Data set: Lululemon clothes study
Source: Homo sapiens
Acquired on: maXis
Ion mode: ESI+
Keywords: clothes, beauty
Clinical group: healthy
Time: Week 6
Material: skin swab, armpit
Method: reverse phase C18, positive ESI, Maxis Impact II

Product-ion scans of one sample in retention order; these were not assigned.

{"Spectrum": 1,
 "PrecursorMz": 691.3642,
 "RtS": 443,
 "peaks": [
  {"MZ": 180.9982, "i": 128},
  {"MZ": 240.0922, "i": 128},
  {"MZ": 244.9239, "i": 106},
  {"MZ": 283.1313, "i": 136},
  {"MZ": 337.1165, "i": 98},
  {"MZ": 393.2343, "i": 149},
  {"MZ": 393.2975, "i": 128},
  {"MZ": 455.3391, "i": 132},
  {"MZ": 456.0533, "i": 115},
  {"MZ": 481.5471, "i": 115},
  {"MZ": 571.4154, "i": 327},
  {"MZ": 673.1401, "i": 115},
  {"MZ": 682.9825, "i": 123},
  {"MZ": 691.3661, "i": 999}
]}

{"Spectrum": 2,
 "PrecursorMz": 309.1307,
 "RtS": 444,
 "peaks": [
  {"MZ": 82.0710, "i": 120},
  {"MZ": 86.0659, "i": 132},
  {"MZ": 133.1018, "i": 175},
  {"MZ": 157.1187, "i": 78},
  {"MZ": 165.1698, "i": 156},
  {"MZ": 200.8507, "i": 66},
  {"MZ": 211.1685, "i": 126},
  {"MZ": 265.2540, "i": 162},
  {"MZ": 288.0719, "i": 78},
  {"MZ": 307.2238, "i": 217},
  {"MZ": 309.1307, "i": 999}
]}

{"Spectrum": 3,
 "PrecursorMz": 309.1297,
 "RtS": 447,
 "peaks": [
  {"MZ": 80.9475, "i": 174},
  {"MZ": 98.1067, "i": 204},
  {"MZ": 115.0740, "i": 182},
  {"MZ": 125.1353, "i": 265},
  {"MZ": 141.0969, "i": 159},
  {"MZ": 157.1214, "i": 220},
  {"MZ": 242.8624, "i": 166},
  {"MZ": 245.2392, "i": 235},
  {"MZ": 246.2320, "i": 166},
  {"MZ": 263.2354, "i": 379},
  {"MZ": 292.8443, "i": 174},
  {"MZ": 307.2557, "i": 182},
  {"MZ": 309.1295, "i": 999}
]}

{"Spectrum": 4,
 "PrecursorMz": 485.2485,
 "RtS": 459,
 "peaks": [
  {"MZ": 142.9337, "i": 94},
  {"MZ": 145.1037, "i": 111},
  {"MZ": 195.1207, "i": 182},
  {"MZ": 284.9877, "i": 81},
  {"MZ": 405.2957, "i": 101},
  {"MZ": 405.3593, "i": 257},
  {"MZ": 438.2833, "i": 78},
  {"MZ": 439.2970, "i": 75},
  {"MZ": 464.3331, "i": 88},
  {"MZ": 468.3412, "i": 91},
  {"MZ": 482.3785, "i": 104},
  {"MZ": 483.0259, "i": 72},
  {"MZ": 483.3455, "i": 81},
  {"MZ": 485.2500, "i": 999}
]}

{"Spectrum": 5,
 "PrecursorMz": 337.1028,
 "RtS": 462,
 "peaks": [
  {"MZ": 135.0802, "i": 476},
  {"MZ": 261.1182, "i": 400},
  {"MZ": 337.1066, "i": 999}
]}

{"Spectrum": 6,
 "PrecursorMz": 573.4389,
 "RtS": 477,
 "peaks": [
  {"MZ": 140.1731, "i": 141},
  {"MZ": 159.1017, "i": 122},
  {"MZ": 203.1289, "i": 85},
  {"MZ": 265.1823, "i": 108},
  {"MZ": 319.9324, "i": 94},
  {"MZ": 347.2168, "i": 146},
  {"MZ": 493.3647, "i": 118},
  {"MZ": 537.4960, "i": 108},
  {"MZ": 540.4827, "i": 108},
  {"MZ": 547.1050, "i": 90},
  {"MZ": 548.5305, "i": 250},
  {"MZ": 567.9872, "i": 99},
  {"MZ": 571.4286, "i": 94},
  {"MZ": 573.4319, "i": 999}
]}

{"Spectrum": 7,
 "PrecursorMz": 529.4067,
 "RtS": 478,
 "peaks": [
  {"MZ": 168.1495, "i": 80},
  {"MZ": 184.8797, "i": 51},
  {"MZ": 235.1226, "i": 51},
  {"MZ": 369.2805, "i": 95},
  {"MZ": 447.3011, "i": 36},
  {"MZ": 449.3882, "i": 113},
  {"MZ": 449.9500, "i": 33},
  {"MZ": 451.3875, "i": 44},
  {"MZ": 489.3180, "i": 95},
  {"MZ": 499.3423, "i": 58},
  {"MZ": 517.5733, "i": 22},
  {"MZ": 527.3463, "i": 73},
  {"MZ": 527.7168, "i": 44},
  {"MZ": 529.4061, "i": 999}
]}

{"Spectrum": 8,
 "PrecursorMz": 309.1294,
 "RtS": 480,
 "peaks": [
  {"MZ": 101.0616, "i": 225},
  {"MZ": 117.9586, "i": 225},
  {"MZ": 191.9013, "i": 46},
  {"MZ": 276.8599, "i": 150},
  {"MZ": 283.0675, "i": 35},
  {"MZ": 309.1322, "i": 999}
]}

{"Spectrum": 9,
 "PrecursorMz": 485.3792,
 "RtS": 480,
 "peaks": [
  {"MZ": 115.1101, "i": 166},
  {"MZ": 162.9073, "i": 179},
  {"MZ": 172.1706, "i": 115},
  {"MZ": 193.1752, "i": 205},
  {"MZ": 273.1051, "i": 96},
  {"MZ": 291.2204, "i": 122},
  {"MZ": 322.0985, "i": 141},
  {"MZ": 405.3512, "i": 160},
  {"MZ": 429.9757, "i": 128},
  {"MZ": 445.3275, "i": 109},
  {"MZ": 476.6779, "i": 147},
  {"MZ": 479.8267, "i": 77},
  {"MZ": 483.3404, "i": 205},
  {"MZ": 485.3806, "i": 999}
]}

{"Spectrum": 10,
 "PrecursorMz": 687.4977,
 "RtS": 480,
 "peaks": [
  {"MZ": 131.0853, "i": 86},
  {"MZ": 174.9437, "i": 72},
  {"MZ": 267.1709, "i": 83},
  {"MZ": 336.2613, "i": 65},
  {"MZ": 400.1756, "i": 79},
  {"MZ": 590.7507, "i": 57},
  {"MZ": 603.4335, "i": 72},
  {"MZ": 604.4647, "i": 68},
  {"MZ": 638.1368, "i": 104},
  {"MZ": 653.4811, "i": 75},
  {"MZ": 684.5550, "i": 72},
  {"MZ": 685.4666, "i": 61},
  {"MZ": 685.5273, "i": 79},
  {"MZ": 687.5000, "i": 999}
]}

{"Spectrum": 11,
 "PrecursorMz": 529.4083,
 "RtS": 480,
 "peaks": [
  {"MZ": 133.0880, "i": 141},
  {"MZ": 162.9099, "i": 256},
  {"MZ": 208.9144, "i": 203},
  {"MZ": 235.0948, "i": 265},
  {"MZ": 382.7413, "i": 150},
  {"MZ": 411.2383, "i": 265},
  {"MZ": 438.9291, "i": 177},
  {"MZ": 444.9535, "i": 203},
  {"MZ": 453.9377, "i": 133},
  {"MZ": 478.3360, "i": 168},
  {"MZ": 482.6795, "i": 177},
  {"MZ": 490.7018, "i": 248},
  {"MZ": 527.3412, "i": 195},
  {"MZ": 529.4019, "i": 999}
]}

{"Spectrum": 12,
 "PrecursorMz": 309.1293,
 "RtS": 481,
 "peaks": [
  {"MZ": 162.1127, "i": 28},
  {"MZ": 172.0662, "i": 28},
  {"MZ": 202.8794, "i": 147},
  {"MZ": 239.1520, "i": 85},
  {"MZ": 249.2658, "i": 90},
  {"MZ": 279.9868, "i": 104},
  {"MZ": 295.1521, "i": 85},
  {"MZ": 307.2343, "i": 109},
  {"MZ": 309.1294, "i": 999}
]}

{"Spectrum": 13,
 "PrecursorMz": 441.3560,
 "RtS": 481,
 "peaks": [
  {"MZ": 183.1049, "i": 168},
  {"MZ": 184.8796, "i": 232},
  {"MZ": 262.8593, "i": 120},
  {"MZ": 324.8098, "i": 96},
  {"MZ": 348.7291, "i": 128},
  {"MZ": 385.7434, "i": 168},
  {"MZ": 394.7285, "i": 160},
  {"MZ": 401.2600, "i": 248},
  {"MZ": 422.7141, "i": 112},
  {"MZ": 434.8084, "i": 176},
  {"MZ": 438.5038, "i": 160},
  {"MZ": 441.3533, "i": 999}
]}

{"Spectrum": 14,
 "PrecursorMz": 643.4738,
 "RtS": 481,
 "peaks": [
  {"MZ": 284.7891, "i": 96},
  {"MZ": 340.8564, "i": 82},
  {"MZ": 384.7818, "i": 104},
  {"MZ": 413.2318, "i": 109},
  {"MZ": 419.2002, "i": 96},
  {"MZ": 472.1064, "i": 104},
  {"MZ": 478.9112, "i": 87},
  {"MZ": 496.9507, "i": 96},
  {"MZ": 508.6142, "i": 109},
  {"MZ": 541.3355, "i": 87},
  {"MZ": 587.4061, "i": 87},
  {"MZ": 641.4565, "i": 113},
  {"MZ": 641.9156, "i": 96},
  {"MZ": 643.4730, "i": 999}
]}

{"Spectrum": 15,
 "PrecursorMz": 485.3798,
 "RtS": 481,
 "peaks": [
  {"MZ": 366.6863, "i": 180},
  {"MZ": 416.7451, "i": 139},
  {"MZ": 466.9195, "i": 229},
  {"MZ": 485.3789, "i": 999}
]}

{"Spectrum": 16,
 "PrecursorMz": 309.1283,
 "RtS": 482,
 "peaks": [
  {"MZ": 184.8907, "i": 642},
  {"MZ": 191.9044, "i": 749},
  {"MZ": 202.8797, "i": 642},
  {"MZ": 211.0820, "i": 535},
  {"MZ": 239.0077, "i": 214},
  {"MZ": 240.8987, "i": 999},
  {"MZ": 263.1632, "i": 963},
  {"MZ": 279.7940, "i": 821}
]}

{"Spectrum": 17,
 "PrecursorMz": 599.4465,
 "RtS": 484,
 "peaks": [
  {"MZ": 198.1254, "i": 134},
  {"MZ": 214.8805, "i": 165},
  {"MZ": 269.2423, "i": 171},
  {"MZ": 310.8687, "i": 97},
  {"MZ": 312.3205, "i": 122},
  {"MZ": 326.2547, "i": 97},
  {"MZ": 393.2427, "i": 165},
  {"MZ": 458.2680, "i": 116},
  {"MZ": 486.7358, "i": 128},
  {"MZ": 514.6916, "i": 213},
  {"MZ": 517.3878, "i": 97},
  {"MZ": 560.5850, "i": 91},
  {"MZ": 597.2896, "i": 104},
  {"MZ": 599.4489, "i": 999}
]}

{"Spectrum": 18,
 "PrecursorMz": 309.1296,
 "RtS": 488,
 "peaks": [
  {"MZ": 105.0667, "i": 126},
  {"MZ": 161.1813, "i": 34},
  {"MZ": 171.0154, "i": 155},
  {"MZ": 200.8595, "i": 126},
  {"MZ": 231.8638, "i": 121},
  {"MZ": 260.8714, "i": 92},
  {"MZ": 264.0526, "i": 98},
  {"MZ": 309.1306, "i": 999}
]}

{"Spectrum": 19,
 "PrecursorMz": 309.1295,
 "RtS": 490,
 "peaks": [
  {"MZ": 161.1330, "i": 123},
  {"MZ": 177.1635, "i": 141},
  {"MZ": 273.0559, "i": 135},
  {"MZ": 293.1951, "i": 123},
  {"MZ": 309.1289, "i": 999}
]}

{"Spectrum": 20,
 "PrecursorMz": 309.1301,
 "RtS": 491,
 "peaks": [
  {"MZ": 211.0036, "i": 87},
  {"MZ": 216.8788, "i": 138},
  {"MZ": 307.1157, "i": 124},
  {"MZ": 309.1317, "i": 999}
]}

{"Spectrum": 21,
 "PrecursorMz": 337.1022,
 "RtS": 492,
 "peaks": [
  {"MZ": 127.1144, "i": 195},
  {"MZ": 146.9132, "i": 262},
  {"MZ": 223.1944, "i": 195},
  {"MZ": 242.8621, "i": 135},
  {"MZ": 273.0658, "i": 169},
  {"MZ": 277.1086, "i": 186},
  {"MZ": 302.8831, "i": 161},
  {"MZ": 312.8554, "i": 245},
  {"MZ": 335.3237, "i": 119},
  {"MZ": 337.1035, "i": 999}
]}

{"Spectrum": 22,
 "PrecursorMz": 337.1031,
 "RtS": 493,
 "peaks": [
  {"MZ": 87.0498, "i": 268},
  {"MZ": 157.4585, "i": 111},
  {"MZ": 284.4466, "i": 268},
  {"MZ": 337.1043, "i": 999}
]}

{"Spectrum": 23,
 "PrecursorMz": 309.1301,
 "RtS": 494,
 "peaks": [
  {"MZ": 138.9054, "i": 118},
  {"MZ": 200.8537, "i": 62},
  {"MZ": 234.0733, "i": 31},
  {"MZ": 251.2382, "i": 129},
  {"MZ": 255.2312, "i": 113},
  {"MZ": 260.8486, "i": 98},
  {"MZ": 267.2852, "i": 103},
  {"MZ": 309.1305, "i": 999}
]}

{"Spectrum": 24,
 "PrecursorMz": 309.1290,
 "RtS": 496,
 "peaks": [
  {"MZ": 80.9510, "i": 930},
  {"MZ": 101.0837, "i": 999},
  {"MZ": 147.0967, "i": 861},
  {"MZ": 210.1483, "i": 482},
  {"MZ": 258.8550, "i": 723},
  {"MZ": 291.8293, "i": 689}
]}

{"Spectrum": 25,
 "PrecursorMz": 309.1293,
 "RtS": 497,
 "peaks": [
  {"MZ": 121.0983, "i": 174},
  {"MZ": 150.8987, "i": 159},
  {"MZ": 171.1481, "i": 254},
  {"MZ": 242.8499, "i": 143},
  {"MZ": 242.8934, "i": 135},
  {"MZ": 246.1476, "i": 174},
  {"MZ": 260.9195, "i": 63},
  {"MZ": 270.2793, "i": 190},
  {"MZ": 275.2820, "i": 174},
  {"MZ": 276.2675, "i": 143},
  {"MZ": 276.8802, "i": 246},
  {"MZ": 293.2806, "i": 182},
  {"MZ": 307.1824, "i": 127},
  {"MZ": 309.1312, "i": 999}
]}

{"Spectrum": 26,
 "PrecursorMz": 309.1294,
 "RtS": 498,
 "peaks": [
  {"MZ": 228.1217, "i": 117},
  {"MZ": 276.8835, "i": 105},
  {"MZ": 309.1302, "i": 999}
]}

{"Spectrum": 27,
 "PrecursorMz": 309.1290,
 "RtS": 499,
 "peaks": [
  {"MZ": 80.9456, "i": 163},
  {"MZ": 101.0497, "i": 203},
  {"MZ": 200.8566, "i": 139},
  {"MZ": 241.0996, "i": 128},
  {"MZ": 242.9305, "i": 81},
  {"MZ": 249.1247, "i": 168},
  {"MZ": 258.8423, "i": 134},
  {"MZ": 309.1292, "i": 999}
]}

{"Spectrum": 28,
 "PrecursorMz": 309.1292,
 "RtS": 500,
 "peaks": [
  {"MZ": 139.1074, "i": 227},
  {"MZ": 143.1076, "i": 162},
  {"MZ": 162.9076, "i": 169},
  {"MZ": 185.8478, "i": 253},
  {"MZ": 200.8510, "i": 123},
  {"MZ": 275.2853, "i": 130},
  {"MZ": 309.1321, "i": 999}
]}

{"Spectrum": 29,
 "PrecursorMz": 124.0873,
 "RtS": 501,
 "peaks": [
  {"MZ": 123.0939, "i": 151},
  {"MZ": 124.0872, "i": 999}
]}

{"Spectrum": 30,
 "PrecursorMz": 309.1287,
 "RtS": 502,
 "peaks": [
  {"MZ": 156.9915, "i": 206},
  {"MZ": 177.0840, "i": 267},
  {"MZ": 262.8659, "i": 175},
  {"MZ": 275.2091, "i": 145},
  {"MZ": 291.0950, "i": 92},
  {"MZ": 309.1312, "i": 999}
]}

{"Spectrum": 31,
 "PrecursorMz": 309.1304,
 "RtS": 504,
 "peaks": [
  {"MZ": 143.8447, "i": 53},
  {"MZ": 175.0099, "i": 228},
  {"MZ": 255.0946, "i": 53},
  {"MZ": 267.1845, "i": 219},
  {"MZ": 307.2662, "i": 88},
  {"MZ": 309.1303, "i": 999}
]}

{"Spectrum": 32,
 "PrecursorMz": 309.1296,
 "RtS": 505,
 "peaks": [
  {"MZ": 82.9466, "i": 153},
  {"MZ": 249.1372, "i": 134},
  {"MZ": 250.8974, "i": 159},
  {"MZ": 309.1307, "i": 999}
]}

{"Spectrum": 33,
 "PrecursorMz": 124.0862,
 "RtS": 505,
 "peaks": [
  {"MZ": 123.0920, "i": 146},
  {"MZ": 124.0879, "i": 999}
]}

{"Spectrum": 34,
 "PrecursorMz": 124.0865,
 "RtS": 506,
 "peaks": [
  {"MZ": 123.0887, "i": 225},
  {"MZ": 123.3484, "i": 62},
  {"MZ": 123.8222, "i": 67},
  {"MZ": 124.0394, "i": 157},
  {"MZ": 124.0868, "i": 999}
]}

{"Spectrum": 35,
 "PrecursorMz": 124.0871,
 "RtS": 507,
 "peaks": [
  {"MZ": 123.0898, "i": 302},
  {"MZ": 123.9660, "i": 110},
  {"MZ": 124.0865, "i": 999}
]}

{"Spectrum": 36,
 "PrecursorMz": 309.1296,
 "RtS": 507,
 "peaks": [
  {"MZ": 97.0639, "i": 284},
  {"MZ": 117.0864, "i": 238},
  {"MZ": 163.1108, "i": 165},
  {"MZ": 235.0980, "i": 284},
  {"MZ": 245.0954, "i": 55},
  {"MZ": 290.8298, "i": 165},
  {"MZ": 309.1316, "i": 999}
]}

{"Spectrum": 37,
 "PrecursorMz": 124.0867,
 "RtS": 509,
 "peaks": [
  {"MZ": 122.9837, "i": 124},
  {"MZ": 123.0958, "i": 254},
  {"MZ": 124.0350, "i": 186},
  {"MZ": 124.0572, "i": 155},
  {"MZ": 124.0881, "i": 999}
]}

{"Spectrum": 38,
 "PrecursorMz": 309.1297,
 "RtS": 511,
 "peaks": [
  {"MZ": 90.9726, "i": 124},
  {"MZ": 117.0855, "i": 175},
  {"MZ": 152.0996, "i": 113},
  {"MZ": 175.8802, "i": 31},
  {"MZ": 184.8867, "i": 185},
  {"MZ": 229.1182, "i": 88},
  {"MZ": 265.2249, "i": 31},
  {"MZ": 267.8976, "i": 124},
  {"MZ": 269.3076, "i": 170},
  {"MZ": 272.8783, "i": 77},
  {"MZ": 294.1336, "i": 103},
  {"MZ": 294.1985, "i": 108},
  {"MZ": 309.1323, "i": 999}
]}

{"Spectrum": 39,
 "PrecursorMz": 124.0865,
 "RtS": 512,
 "peaks": [
  {"MZ": 123.0806, "i": 330},
  {"MZ": 123.0889, "i": 284},
  {"MZ": 124.0376, "i": 302},
  {"MZ": 124.0660, "i": 330},
  {"MZ": 124.0884, "i": 999}
]}

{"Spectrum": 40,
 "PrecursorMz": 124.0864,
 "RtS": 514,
 "peaks": [
  {"MZ": 123.0871, "i": 110},
  {"MZ": 123.1071, "i": 160},
  {"MZ": 123.8175, "i": 55},
  {"MZ": 124.0876, "i": 999}
]}

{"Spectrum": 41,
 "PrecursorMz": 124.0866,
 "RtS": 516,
 "peaks": [
  {"MZ": 123.0931, "i": 143},
  {"MZ": 124.0382, "i": 259},
  {"MZ": 124.0877, "i": 999},
  {"MZ": 124.2615, "i": 125},
  {"MZ": 124.2992, "i": 46}
]}

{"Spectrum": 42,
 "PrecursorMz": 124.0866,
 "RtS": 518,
 "peaks": [
  {"MZ": 123.0896, "i": 71},
  {"MZ": 124.0383, "i": 103},
  {"MZ": 124.0873, "i": 999}
]}

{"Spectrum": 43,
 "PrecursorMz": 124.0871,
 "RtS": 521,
 "peaks": [
  {"MZ": 123.0931, "i": 101},
  {"MZ": 123.9729, "i": 66},
  {"MZ": 124.0870, "i": 999},
  {"MZ": 124.1117, "i": 84},
  {"MZ": 124.1157, "i": 143}
]}

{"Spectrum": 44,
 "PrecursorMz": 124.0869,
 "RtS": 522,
 "peaks": [
  {"MZ": 123.0709, "i": 89},
  {"MZ": 123.0964, "i": 126},
  {"MZ": 124.0461, "i": 78},
  {"MZ": 124.0868, "i": 999},
  {"MZ": 124.1437, "i": 112}
]}

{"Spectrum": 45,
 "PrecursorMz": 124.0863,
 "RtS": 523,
 "peaks": [
  {"MZ": 123.0920, "i": 306},
  {"MZ": 124.0372, "i": 118},
  {"MZ": 124.0528, "i": 86},
  {"MZ": 124.0872, "i": 999}
]}

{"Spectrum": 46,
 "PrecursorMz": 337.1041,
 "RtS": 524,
 "peaks": [
  {"MZ": 184.1818, "i": 103},
  {"MZ": 184.8878, "i": 120},
  {"MZ": 212.2059, "i": 107},
  {"MZ": 245.2296, "i": 67},
  {"MZ": 265.2995, "i": 27},
  {"MZ": 293.1644, "i": 89},
  {"MZ": 294.3181, "i": 134},
  {"MZ": 331.0779, "i": 58},
  {"MZ": 335.1888, "i": 58},
  {"MZ": 335.2217, "i": 94},
  {"MZ": 335.2618, "i": 71},
  {"MZ": 337.1023, "i": 999}
]}

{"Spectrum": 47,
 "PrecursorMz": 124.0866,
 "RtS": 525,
 "peaks": [
  {"MZ": 83.0616, "i": 110},
  {"MZ": 124.0872, "i": 999}
]}

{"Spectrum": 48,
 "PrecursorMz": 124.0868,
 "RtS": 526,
 "peaks": [
  {"MZ": 123.0940, "i": 95},
  {"MZ": 123.3217, "i": 50},
  {"MZ": 124.0358, "i": 145},
  {"MZ": 124.0865, "i": 999}
]}

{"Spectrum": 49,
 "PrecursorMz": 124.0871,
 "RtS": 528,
 "peaks": [
  {"MZ": 123.0499, "i": 141},
  {"MZ": 123.0742, "i": 39},
  {"MZ": 123.0963, "i": 120},
  {"MZ": 123.8907, "i": 42},
  {"MZ": 124.0282, "i": 77},
  {"MZ": 124.0869, "i": 999}
]}

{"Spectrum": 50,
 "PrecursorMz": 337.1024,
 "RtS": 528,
 "peaks": [
  {"MZ": 125.9497, "i": 75},
  {"MZ": 129.1049, "i": 130},
  {"MZ": 312.2924, "i": 151},
  {"MZ": 337.1067, "i": 999}
]}

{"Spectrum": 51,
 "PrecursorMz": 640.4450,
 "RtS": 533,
 "peaks": [
  {"MZ": 101.0974, "i": 84},
  {"MZ": 115.1095, "i": 132},
  {"MZ": 117.0863, "i": 86},
  {"MZ": 173.1544, "i": 130},
  {"MZ": 191.1709, "i": 94},
  {"MZ": 273.1872, "i": 69},
  {"MZ": 389.2163, "i": 75},
  {"MZ": 389.2516, "i": 71},
  {"MZ": 566.6591, "i": 65},
  {"MZ": 600.9393, "i": 67},
  {"MZ": 619.8073, "i": 79},
  {"MZ": 637.9623, "i": 115},
  {"MZ": 638.4788, "i": 113},
  {"MZ": 640.4431, "i": 999}
]}

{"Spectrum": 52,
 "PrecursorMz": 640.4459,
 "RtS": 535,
 "peaks": [
  {"MZ": 116.1123, "i": 88},
  {"MZ": 173.1520, "i": 88},
  {"MZ": 295.1932, "i": 88},
  {"MZ": 302.8200, "i": 118},
  {"MZ": 307.2343, "i": 97},
  {"MZ": 308.2440, "i": 109},
  {"MZ": 327.2227, "i": 91},
  {"MZ": 563.3909, "i": 109},
  {"MZ": 605.2878, "i": 85},
  {"MZ": 617.4254, "i": 97},
  {"MZ": 629.9634, "i": 97},
  {"MZ": 637.9650, "i": 88},
  {"MZ": 638.9171, "i": 85},
  {"MZ": 640.4454, "i": 999}
]}

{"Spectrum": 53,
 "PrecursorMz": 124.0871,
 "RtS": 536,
 "peaks": [
  {"MZ": 110.0896, "i": 78},
  {"MZ": 124.0869, "i": 999}
]}

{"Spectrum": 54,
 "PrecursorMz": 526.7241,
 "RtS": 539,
 "peaks": [
  {"MZ": 101.0577, "i": 183},
  {"MZ": 190.8965, "i": 999},
  {"MZ": 190.9867, "i": 198},
  {"MZ": 227.9200, "i": 114},
  {"MZ": 292.1900, "i": 183},
  {"MZ": 292.8269, "i": 160},
  {"MZ": 312.9330, "i": 236},
  {"MZ": 324.8136, "i": 214},
  {"MZ": 363.2928, "i": 153},
  {"MZ": 390.8963, "i": 183},
  {"MZ": 510.2012, "i": 214},
  {"MZ": 510.3946, "i": 153},
  {"MZ": 521.0087, "i": 175},
  {"MZ": 524.4782, "i": 137}
]}

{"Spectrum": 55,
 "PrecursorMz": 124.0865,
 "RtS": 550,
 "peaks": [
  {"MZ": 96.0816, "i": 64},
  {"MZ": 124.0870, "i": 999}
]}

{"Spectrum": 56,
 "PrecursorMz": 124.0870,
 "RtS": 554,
 "peaks": [
  {"MZ": 79.1018, "i": 54},
  {"MZ": 124.0871, "i": 999}
]}

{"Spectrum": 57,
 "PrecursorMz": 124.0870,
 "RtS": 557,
 "peaks": [
  {"MZ": 83.0663, "i": 72},
  {"MZ": 124.0864, "i": 999}
]}

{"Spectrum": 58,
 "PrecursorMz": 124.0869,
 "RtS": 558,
 "peaks": [
  {"MZ": 123.0542, "i": 55},
  {"MZ": 123.0919, "i": 308},
  {"MZ": 123.8685, "i": 27},
  {"MZ": 123.9660, "i": 49},
  {"MZ": 124.0392, "i": 66},
  {"MZ": 124.0672, "i": 97},
  {"MZ": 124.0877, "i": 999},
  {"MZ": 124.1368, "i": 39}
]}

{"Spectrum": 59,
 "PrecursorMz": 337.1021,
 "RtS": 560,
 "peaks": [
  {"MZ": 242.8462, "i": 166},
  {"MZ": 335.1847, "i": 160},
  {"MZ": 337.1028, "i": 999}
]}

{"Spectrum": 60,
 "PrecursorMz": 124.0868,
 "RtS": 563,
 "peaks": [
  {"MZ": 123.0931, "i": 90},
  {"MZ": 124.0346, "i": 110},
  {"MZ": 124.0632, "i": 78},
  {"MZ": 124.0879, "i": 999},
  {"MZ": 124.1151, "i": 92}
]}
